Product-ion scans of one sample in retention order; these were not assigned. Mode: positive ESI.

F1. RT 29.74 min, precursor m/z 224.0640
67.938 4
73.047 7
96.939 7
116.004 6
118.997 5
137.966 15
141.940 5
163.976 5
165.981 15
190.020 6
192.003 69
207.023 3
208.033 100

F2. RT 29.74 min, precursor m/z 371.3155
73.048 33
133.013 5
206.995 8
207.036 5
222.931 7
248.988 19
250.966 57
265.009 8
265.025 8
266.998 100
268.979 6
281.053 16
285.010 6
355.071 37

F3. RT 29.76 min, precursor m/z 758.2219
147.064 14
207.024 5
267.014 18
281.042 28
281.060 53
341.014 51
355.054 7
415.050 23
429.101 92
503.109 100
503.126 17

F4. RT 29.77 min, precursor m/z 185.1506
53.943 17
56.968 3
57.075 14
57.938 77
58.947 36
70.068 8
74.943 12
84.962 21
98.960 100
98.968 22
99.969 20
116.975 5
126.969 10
143.072 22

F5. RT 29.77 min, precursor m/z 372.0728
73.049 19
74.051 9
111.044 6
248.990 12
249.992 11
250.966 32
251.971 48
267.000 45
268.000 100
269.981 8
281.056 18
282.056 29
355.110 7
356.071 66

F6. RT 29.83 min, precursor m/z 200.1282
55.938 40
71.931 18
72.940 100
84.079 68
96.966 10
117.934 52
126.089 96
128.956 36
154.064 53
154.084 40

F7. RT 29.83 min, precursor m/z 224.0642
67.937 4
74.049 4
96.939 14
119.002 6
120.000 3
134.010 5
137.962 13
161.948 4
163.973 4
165.986 12
190.032 6
190.998 18
192.000 84
208.034 100

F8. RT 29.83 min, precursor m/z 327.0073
77.039 33
80.976 28
98.984 100
151.047 34
152.061 66
153.064 46
168.042 3
174.988 11
184.867 7
187.027 4
215.020 59
228.093 32
229.107 16
251.054 21

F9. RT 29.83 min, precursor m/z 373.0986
73.049 62
178.964 17
209.031 21
224.934 19
250.965 15
250.988 38
252.966 67
266.998 39
267.016 32
268.977 31
269.000 100
282.061 14
283.050 17
357.071 72

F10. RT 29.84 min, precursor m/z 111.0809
53.050 20
55.062 21
56.964 5
57.938 100
84.001 19
98.962 62

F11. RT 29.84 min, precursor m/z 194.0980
51.025 9
53.042 3
58.066 10
77.039 46
81.036 4
87.044 5
107.049 76
135.043 100

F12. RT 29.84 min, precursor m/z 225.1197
73.028 4
73.049 4
77.040 11
134.093 22
138.960 8
162.948 15
164.970 3
167.075 6
169.093 6
191.008 7
192.989 20
193.002 88
209.028 100

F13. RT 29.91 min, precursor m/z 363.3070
57.073 17
71.049 8
73.064 9
106.064 13
149.019 23
161.004 36
204.986 34
217.051 100
235.068 34
251.041 33
252.119 10
261.041 73
286.945 11
345.308 23

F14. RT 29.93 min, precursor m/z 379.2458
59.058 2
84.967 1
97.969 1
101.073 1
149.017 1
160.966 1
177.090 1
201.049 3
204.952 3
231.108 1
248.945 5
279.093 7
296.973 1
379.243 100

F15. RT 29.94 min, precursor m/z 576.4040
71.088 8
73.063 21
73.073 8
93.072 9
147.102 100
149.022 4
153.082 11
227.125 36
277.206 15
277.215 5
393.285 18
467.351 6
559.383 78

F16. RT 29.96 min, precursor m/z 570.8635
147.093 100

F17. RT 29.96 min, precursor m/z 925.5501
133.089 45
177.118 7
249.135 26
328.189 20
890.466 83
890.513 100
890.545 52

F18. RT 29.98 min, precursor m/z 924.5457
785.440 16
889.495 52
924.537 100

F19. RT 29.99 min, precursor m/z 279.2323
65.040 6
93.031 5
121.027 13
149.021 100
171.035 3
173.047 3
201.043 19

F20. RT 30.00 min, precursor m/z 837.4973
802.408 15
802.486 100

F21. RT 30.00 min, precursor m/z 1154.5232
155.070 8
241.106 10
327.155 7
345.148 5
413.175 1
431.173 12
449.188 10
517.211 14
603.273 11
1154.526 100

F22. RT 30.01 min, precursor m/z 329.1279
56.967 6
80.974 21
98.984 100
152.063 6
152.982 24
227.064 63
246.796 16
329.130 9

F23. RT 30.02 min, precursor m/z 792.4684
251.143 8
309.195 5
405.225 34
653.339 27
757.412 100
757.447 14

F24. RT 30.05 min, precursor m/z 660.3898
89.059 8
133.083 8
249.125 17
327.177 16
405.229 42
417.242 7
521.295 75
625.345 100
625.379 20
660.391 27

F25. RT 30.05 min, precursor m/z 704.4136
105.070 9
131.075 4
301.151 4
327.173 12
405.217 13
405.244 10
461.244 5
475.266 4
565.277 6
565.317 48
669.369 100
669.393 9
669.420 21
704.422 30

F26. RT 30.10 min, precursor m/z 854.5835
147.096 5
147.109 13
203.123 6
367.226 8
745.512 11
837.533 79
837.556 70
837.618 23
854.591 100

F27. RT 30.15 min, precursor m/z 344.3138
98.984 17
101.023 18
152.064 29
153.074 9
168.063 7
215.031 22
228.069 6
233.036 13
250.984 9
251.056 9
300.272 10
326.305 8
327.082 100
344.319 10

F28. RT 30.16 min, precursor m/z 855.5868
121.065 2
131.072 2
147.102 17
148.100 2
148.108 3
149.077 2
203.135 4
526.372 3
746.475 3
809.889 7
838.513 17
838.557 27
838.587 30
855.577 100

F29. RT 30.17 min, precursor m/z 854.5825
131.075 4
147.100 3
147.114 3
149.072 3
165.096 5
191.119 3
335.252 5
347.254 5
367.228 12
397.287 6
745.513 10
837.555 100
854.587 17

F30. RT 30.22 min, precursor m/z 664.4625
149.080 21
221.137 42
283.139 5
291.218 10
291.226 15
481.353 31
647.391 11
647.418 63
647.454 100
664.461 15

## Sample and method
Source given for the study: vinegar
Instrument: Agilent 5977B,  TripleTOF5600
Material: commercial vinegar
Study: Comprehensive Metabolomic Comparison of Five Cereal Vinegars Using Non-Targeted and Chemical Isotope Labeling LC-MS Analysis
